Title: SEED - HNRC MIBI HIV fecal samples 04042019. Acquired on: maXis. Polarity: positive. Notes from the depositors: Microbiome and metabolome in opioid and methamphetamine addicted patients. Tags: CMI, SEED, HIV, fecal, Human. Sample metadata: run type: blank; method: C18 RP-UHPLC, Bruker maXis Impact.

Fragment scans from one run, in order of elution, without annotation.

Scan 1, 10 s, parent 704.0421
348.8189:49
644.0084:1000
645.0129:118

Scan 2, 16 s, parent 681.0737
60.0566:396
118.0160:63
119.1038:1000
125.1126:96
133.9883:188
135.9014:57
135.9852:82
141.0860:47
155.0795:941
157.0753:87
177.0613:227
178.0852:114
193.0340:83
195.0330:47
195.9907:88
206.0739:45
206.9146:64
209.8374:65
213.0383:167
214.0391:45
217.0766:50
229.0154:161
231.0049:62
233.9400:103
239.0620:43
265.0603:108
265.9543:50
275.0390:75
291.9020:70
323.8359:48
324.0420:101
325.8388:60
325.9461:51
326.0301:44
326.8616:57
339.8200:47

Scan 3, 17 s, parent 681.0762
60.0577:709
61.0576:71
119.1033:740
141.0894:43
155.0802:1000
157.0771:102
177.0639:77
178.0863:125
193.0340:48
195.9891:172
206.0811:62
213.0392:214
217.0802:190
229.0135:132
231.0108:88
265.0625:82
324.0396:68
326.0435:69
328.0365:44
331.0720:67
370.0598:52
454.8512:42

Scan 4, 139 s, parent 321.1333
261.1304:369
319.1364:1000

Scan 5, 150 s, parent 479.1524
371.0833:14
479.1537:1000

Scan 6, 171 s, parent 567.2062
167.0009:16
306.7679:11
314.8228:12
393.2086:11
437.2601:11
439.2412:23
547.2278:120
548.2330:25
549.2299:16
567.2065:1000

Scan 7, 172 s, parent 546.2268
80.9487:70
155.0173:63
158.0979:41
252.8012:44
261.1302:115
263.0574:53
281.0623:54
287.1468:78
305.1613:191
307.0834:406
308.0798:45
325.0927:211
331.1746:42
349.1849:128
350.2015:50
351.1067:218
352.1129:51
353.1077:47
369.1173:189
370.1228:78
375.2052:95
393.2133:134
394.2134:42
395.1388:51
413.1451:168
419.2375:44
437.2386:1000
438.2326:133
439.1617:93
457.2018:45
458.2893:42
501.1972:75
546.2244:653

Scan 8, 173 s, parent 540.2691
108.9967:582
126.0766:163
133.0866:638
153.0212:1000
177.1140:161
241.0777:392
308.7660:217
456.2820:641
457.2878:297

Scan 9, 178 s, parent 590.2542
174.9989:42
199.0915:44
243.1177:57
261.1321:58
263.0553:103
287.1454:42
305.1591:144
307.0813:540
308.0884:68
325.0916:144
331.1719:73
349.1837:159
351.1071:261
352.1108:77
353.1025:42
369.1186:329
375.2016:112
393.2100:71
394.2128:40
395.1311:100
396.1357:73
413.1466:181
414.1510:48
419.2289:46
437.2402:278
438.2348:66
439.1575:92
457.1738:87
463.2495:43
481.2629:897
482.2618:272
483.1882:46
501.2006:79
545.2241:43
571.2388:53
590.2531:1000

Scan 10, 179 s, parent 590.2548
305.1604:174
307.0852:562
325.0907:222
349.1895:296
351.1071:337
369.1253:153
375.1991:208
393.2075:123
395.1433:191
396.1450:137
413.1458:156
437.2356:212
457.1725:383
481.2629:1000
482.2674:320
501.2066:164
507.2798:128
590.2508:909

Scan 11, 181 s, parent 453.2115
393.2109:191
394.2162:39
451.2157:1000
453.2144:94

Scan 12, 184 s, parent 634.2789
186.9086:51
281.0701:84
285.1899:58
287.1465:88
307.0824:379
325.0936:159
349.1818:112
351.1099:193
369.1215:174
375.1979:92
393.2070:243
413.1429:85
419.2184:102
437.2423:99
439.1605:139
457.1694:120
460.9571:66
463.2546:69
476.7144:49
481.2769:105
525.2881:737
526.2933:258
527.2117:113
539.2624:57
545.2148:57
589.2612:49
631.3795:78
634.2780:1000

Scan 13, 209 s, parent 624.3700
393.9711:35
477.9894:45
540.0062:117
558.0161:40
622.0286:1000

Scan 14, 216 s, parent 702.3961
80.9474:89
133.0860:69
384.2039:94
534.0963:58
606.3829:58
644.0020:1000
645.0132:112
702.3960:731

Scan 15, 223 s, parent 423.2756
73.0289:60
80.0550:68
87.0445:62
89.0601:640
102.0679:175
111.0729:41
124.0810:170
131.0708:48
133.0860:1000
134.0894:63
144.0768:38
146.0944:78
155.0996:118
175.0971:32
177.1125:448
178.1163:33
221.1383:82

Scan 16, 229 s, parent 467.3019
73.0288:45
80.0547:50
87.0444:47
89.0600:523
90.0631:34
102.0680:136
124.0807:172
131.0706:39
133.0862:1000
134.0898:67
144.0773:76
146.0941:76
155.0995:131
166.0895:33
175.0960:42
177.1120:468
178.1156:37
199.1259:39
221.1391:83
265.1667:30

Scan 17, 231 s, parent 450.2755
73.0295:157
80.0556:93
87.0452:91
89.0603:1000
90.0625:52
102.0680:273
111.0736:47
124.0812:125
131.0692:63
133.0862:959
134.0903:93
146.0961:35
175.0968:38
177.1120:246
221.1432:71

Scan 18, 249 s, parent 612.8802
73.0306:31
80.0543:70
87.0455:75
89.0598:472
102.0682:186
115.0769:37
124.0793:131
131.0709:31
133.0859:1000
134.0901:97
146.0917:62
155.1003:110
159.1018:31
175.1043:42
177.1117:373
178.1111:35
221.1358:121
397.2408:33

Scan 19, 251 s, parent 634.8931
80.0533:67
87.0432:60
89.0601:575
102.0684:168
113.0618:34
124.0812:119
131.0691:59
133.0858:1000
134.0909:78
146.0935:86
155.0993:143
175.0981:44
177.1134:316
199.1245:72
221.1392:67
265.1650:47

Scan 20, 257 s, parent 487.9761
73.0295:42
80.0571:53
80.9488:54
87.0424:65
89.0594:1000
90.0626:55
102.0675:310
111.0725:126
124.0799:167
131.0692:58
133.0861:915
134.0910:94
135.0980:47
146.0949:122
152.0603:43
177.1127:406
178.1216:46
221.1374:75
251.0818:45
261.1394:57
262.1298:47
294.9177:53
311.1271:52

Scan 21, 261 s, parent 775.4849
89.0608:118
102.0670:32
118.0901:40
133.0863:214
147.0786:42
155.0990:49
157.0835:1000
166.0897:50
177.1118:131
190.1177:40
191.1063:32
254.8208:32
265.1696:35
306.7622:32
550.6140:32
772.4557:35

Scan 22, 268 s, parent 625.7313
89.0605:52
133.0860:118
177.1114:69
331.9561:48
393.9708:45
455.9889:30
475.9965:46
477.9907:63
540.0091:118
541.0094:75
558.0198:52
559.0177:35
622.0291:667
623.0317:1000
624.0349:181

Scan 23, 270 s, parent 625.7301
133.0870:50
393.9722:33
413.9773:38
455.9891:34
475.9945:35
477.9888:51
478.9920:43
540.0069:122
541.0063:108
622.0298:561
623.0311:1000
624.0318:212

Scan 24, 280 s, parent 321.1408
113.0179:65
129.0114:120
153.0477:90
167.0633:57
168.9973:72
172.9947:33
176.9885:930
177.9918:81
178.9911:49
180.1740:37
181.0793:33
183.0146:36
191.0056:42
215.0227:28
219.0282:29
237.1427:314
239.1572:172
239.2119:52
240.1623:31
261.1098:45
267.1077:169
285.1197:126
286.1212:32
303.1280:562
304.1322:92
321.1398:1000

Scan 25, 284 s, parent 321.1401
99.0579:99
129.0131:110
176.9880:127
223.2184:225
224.2216:53
235.1469:58
237.1412:162
238.1423:54
239.1533:79
239.2119:1000
240.2189:233
260.1261:177
303.1333:179
321.1377:303

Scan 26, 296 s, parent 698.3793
80.9496:37
89.0597:273
124.0798:37
133.0854:489
134.0882:37
175.0932:72
177.1129:240
196.8657:40
203.1071:52
225.0182:49
243.0309:54
247.1729:113
275.2016:353
276.2045:110
287.0569:112
337.1476:43
355.1582:1000
356.1611:411
357.1585:66
364.7211:49
399.1867:134
400.1870:76
407.2899:39
443.2131:115
487.2355:58
488.2398:37
549.2646:61
583.3808:65
584.3951:94
601.3928:216
602.3931:55
619.4319:42
623.3762:612
663.3475:62
681.3480:255
682.3527:90

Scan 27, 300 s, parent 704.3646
80.9468:73
87.0461:33
175.0953:39
210.1201:36
368.7236:30
607.3812:1000
608.3852:318
609.3926:83
644.0066:353
704.3676:70

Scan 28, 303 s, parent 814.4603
80.9495:39
87.0440:117
89.0589:81
95.0485:28
131.0718:102
133.0856:146
134.0900:38
157.0843:29
161.0955:30
175.0956:79
176.1011:29
177.1123:68
187.1102:75
221.1386:39
227.0330:69
241.1625:25
253.0507:30
258.1968:39
259.2031:44
265.1606:27
303.2334:38
327.1286:31
351.1990:25
383.1909:70
605.3545:25
639.2808:37
644.0251:40
734.5096:32
755.4650:26
797.4512:25
812.4575:80
814.4629:1000

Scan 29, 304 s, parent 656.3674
87.0452:308
88.0481:49
131.0697:446
133.0843:175
147.0817:92
149.0971:59
173.0981:52
175.0960:1000
176.1038:77
177.1121:90
193.1178:124
200.8596:52
219.1228:162
221.1434:50
235.1376:103
237.1401:98
259.2069:409
260.2097:127
261.2189:93
263.1523:56
279.1633:97
303.2255:58
310.7658:44
343.2113:357
411.3149:43
429.2380:53
430.2516:41
455.3424:124
541.3751:231
542.3743:56
558.4009:538
559.4033:218
560.4081:66
563.3566:489
622.0237:69
623.0311:67

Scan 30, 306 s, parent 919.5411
87.0452:62
89.0580:36
133.0874:76
177.1109:39
187.1159:41
207.1054:32
221.1395:53
383.1891:52
783.4879:94
827.5189:91
883.4866:85
884.4912:49
902.5153:1000
903.5211:518
904.5188:157
905.5184:80

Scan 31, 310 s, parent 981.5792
87.0455:65
131.0693:33
133.0859:106
175.0977:95
177.1134:85
219.1221:63
849.5610:67
866.5826:1000
867.5865:501
868.5887:182
871.5405:216
872.5409:42
964.5493:54
965.5526:39

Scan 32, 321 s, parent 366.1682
80.9460:52
240.2285:34
366.1685:1000

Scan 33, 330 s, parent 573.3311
120.9570:592
289.1454:1000
290.1494:129
291.1464:40
307.1573:54
311.1275:178

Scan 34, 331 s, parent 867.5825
120.9574:60
190.9547:77
284.1901:1000
285.1924:127
286.1857:40
289.1458:506
301.2166:106
307.1570:31
311.1269:42
323.1206:74
341.1305:112
359.1427:70
588.2922:95
589.2932:31
606.3005:52

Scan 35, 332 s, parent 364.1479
113.9646:85
131.9734:50
134.0119:54
136.9217:1000
140.9162:51
154.9333:443
172.9445:389
174.9342:59
190.9540:218
192.8797:57
192.9534:92
195.9608:73
208.9658:71
225.1548:50
279.1841:65
305.1127:245
323.1204:217
341.1316:287

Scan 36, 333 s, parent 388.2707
89.0593:41
121.0656:171
133.0871:42
136.9223:1000
138.9197:46
147.0820:61
154.9328:934
156.9298:42
165.0915:88
172.9436:639
177.1282:118
190.9544:486
208.9643:58
210.8881:31
221.1543:56
243.1666:45
305.1100:170
323.1210:234
324.1286:45
325.1158:37
341.1323:385
342.1331:74
343.1310:35
359.1430:136
360.1455:50

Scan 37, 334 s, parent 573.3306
120.9569:598
122.9517:36
138.9675:36
142.9400:63
289.1459:1000
290.1489:106
291.1427:39
307.1545:83
311.1282:261

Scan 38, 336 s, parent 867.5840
120.9565:51
190.9545:65
284.1907:1000
285.1932:125
286.1884:66
289.1460:564
290.1490:37
301.2176:100
305.1114:58
306.1718:39
307.1555:37
311.1301:65
323.1234:83
341.1328:148
359.1447:73
421.0883:32
439.0990:31
509.3184:42
527.3294:36
588.2935:109
589.2973:46
606.3036:77

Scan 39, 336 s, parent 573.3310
120.9575:531
122.9543:50
138.9678:49
142.9398:75
289.1452:1000
290.1468:115
291.1419:47
307.1565:57
311.1273:250
570.3375:34

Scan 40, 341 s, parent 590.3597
120.9575:541
136.9229:55
142.9394:39
154.9332:76
172.9439:55
190.9536:79
289.1459:1000
290.1499:116
291.1457:48
305.1123:45
307.1555:73
311.1271:252
323.1240:90
341.1311:89
359.1432:61
